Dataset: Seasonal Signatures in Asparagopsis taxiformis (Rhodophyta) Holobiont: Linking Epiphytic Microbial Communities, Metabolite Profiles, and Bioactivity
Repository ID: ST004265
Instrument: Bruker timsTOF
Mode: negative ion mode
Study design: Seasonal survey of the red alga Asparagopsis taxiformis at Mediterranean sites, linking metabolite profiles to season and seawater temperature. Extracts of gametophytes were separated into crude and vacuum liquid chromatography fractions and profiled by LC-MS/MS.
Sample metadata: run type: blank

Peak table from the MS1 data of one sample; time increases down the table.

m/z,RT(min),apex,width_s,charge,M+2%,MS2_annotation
100.9857,6.20,9.4e3,125,-,-,
556.8014,6.20,1.8e3,78,-,-,
425.8456,6.21,2.2e3,76,-,-,
122.9676,6.25,1.1e4,201,-,-,
206.1550,6.25,8.0e3,8,-,-,
458.8284,6.25,2.2e3,144,-,-,
184.9680,6.25,1.8e3,187,-,-,
546.8251,6.27,3.0e3,114,-,-,
628.7702,6.27,1.7e3,101,-,-,
235.1213,6.30,7.0e4,7,1,-,
221.1545,6.30,4.7e4,7,1,-,
292.1918,6.30,3.8e4,7,1,-,C17H26NO3-
352.2124,6.30,6.3e3,7,-,-,
207.1388,6.30,5.6e3,5,-,-,
328.1683,6.30,3.9e3,7,-,-,
220.1468,6.30,3.7e3,9,-,-,
314.1737,6.30,2.7e3,5,-,-,
253.1446,6.30,2.6e3,5,-,-,
562.7995,6.30,1.9e3,69,-,-,
114.9342,6.30,1.6e3,45,-,-,
506.8324,6.34,5.6e3,124,-,-,
223.0283,6.37,3.1e3,5,-,-,
564.7932,6.37,1.7e3,23,-,-,
400.8681,6.39,2.2e4,127,-,-,
228.9320,6.39,2.2e4,213,-,-,
290.1763,6.39,2.9e3,5,-,-,
416.8420,6.41,5.2e3,124,-,-,
294.9040,6.43,1.8e4,146,-,-,
334.8965,6.44,2.5e4,142,-,-,
440.8605,6.46,8.6e3,120,-,-,
612.7968,6.46,4.1e3,114,-,-,
824.7242,6.48,2.0e3,111,-,-,
540.8147,6.48,1.7e3,110,-,-,
212.0745,6.50,1.7e3,4,-,-,
277.1842,6.52,4.1e4,11,1,5,
347.8866,6.52,4.3e3,94,-,-,
367.8828,6.52,3.7e3,106,-,-,
423.1409,6.54,1.9e3,8,-,-,
317.1762,6.54,1.8e3,8,-,-,
375.8701,6.55,1.9e3,96,-,-,
162.9601,6.57,4.8e3,194,-,-,
271.2279,6.57,2.9e3,10,-,-,
350.8705,6.59,5.7e3,137,-,-,
188.9394,6.61,3.3e4,227,-,-,
622.9927,6.62,1.7e3,4,-,-,
544.9670,6.64,3.2e3,4,-,-,
297.1534,6.66,1.1e4,9,1,-,
265.1482,6.70,2.1e4,7,1,-,
166.9575,6.72,2.4e3,146,-,-,
473.2828,6.75,2.4e3,7,-,-,
291.2002,6.77,3.2e4,11,1,5,
395.2443,6.83,3.0e3,6,-,-,
246.9427,6.84,2.6e3,151,-,-,
206.9500,6.86,1.5e4,217,-,-,
594.9640,6.88,7.3e3,6,-,-,
311.1689,6.91,3.2e4,10,1,7,
140.9782,6.95,5.9e3,155,-,-,
309.1743,6.97,9.0e3,7,-,-,
204.9133,6.99,5.1e3,153,-,-,
305.2158,7.01,2.0e4,12,1,-,
274.1815,7.03,2.1e4,7,1,-,
199.1704,7.05,8.9e3,7,-,-,
244.9060,7.05,4.4e3,198,-,-,
353.2007,7.10,6.1e3,5,-,-,
325.1845,7.17,4.0e4,10,1,7,
397.2267,7.17,3.4e3,4,-,-,
359.2622,7.17,1.8e3,22,-,-,
471.1404,7.19,1.8e3,9,-,-,
293.1784,7.23,1.5e4,8,1,-,
235.1342,7.23,3.3e3,4,-,-,
319.2313,7.25,7.2e3,10,-,-,
227.2019,7.28,1.0e4,7,-,-,
299.2597,7.33,1.8e3,10,-,-,
485.2829,7.37,2.5e3,4,-,-,
339.2003,7.42,3.9e4,10,1,6,
225.1859,7.42,5.3e3,7,-,-,
485.1571,7.42,1.9e3,8,-,-,
379.1929,7.42,1.7e3,8,-,-,
653.3013,7.48,1.1e4,5,1,-,
244.8750,7.48,2.0e3,150,-,-,
449.3274,7.50,2.6e3,7,-,-,
337.2059,7.51,7.6e3,5,-,-,
213.1861,7.51,3.7e3,13,-,-,
381.2325,7.64,4.5e3,6,-,-,
392.8560,7.64,2.6e3,121,-,-,
354.8601,7.64,1.7e3,42,-,-,
473.2830,7.66,3.3e4,5,1,5,
297.2439,7.66,2.2e3,18,-,-,
425.2577,7.73,2.8e3,4,-,-,
321.2112,7.76,7.9e3,6,-,-,
469.2849,7.78,2.0e3,10,-,-,
263.1654,7.83,4.7e3,5,-,-,
118.9518,7.85,3.0e3,117,-,-,
313.2752,7.87,3.3e3,7,-,-,
253.2178,7.89,1.8e4,8,1,-,
239.2019,7.89,1.2e4,7,1,-,
233.1552,7.90,4.4e3,5,-,-,
180.9264,7.90,2.2e3,121,-,-,
352.8633,7.96,3.9e3,163,-,-,
205.1600,7.98,3.6e4,8,1,-,
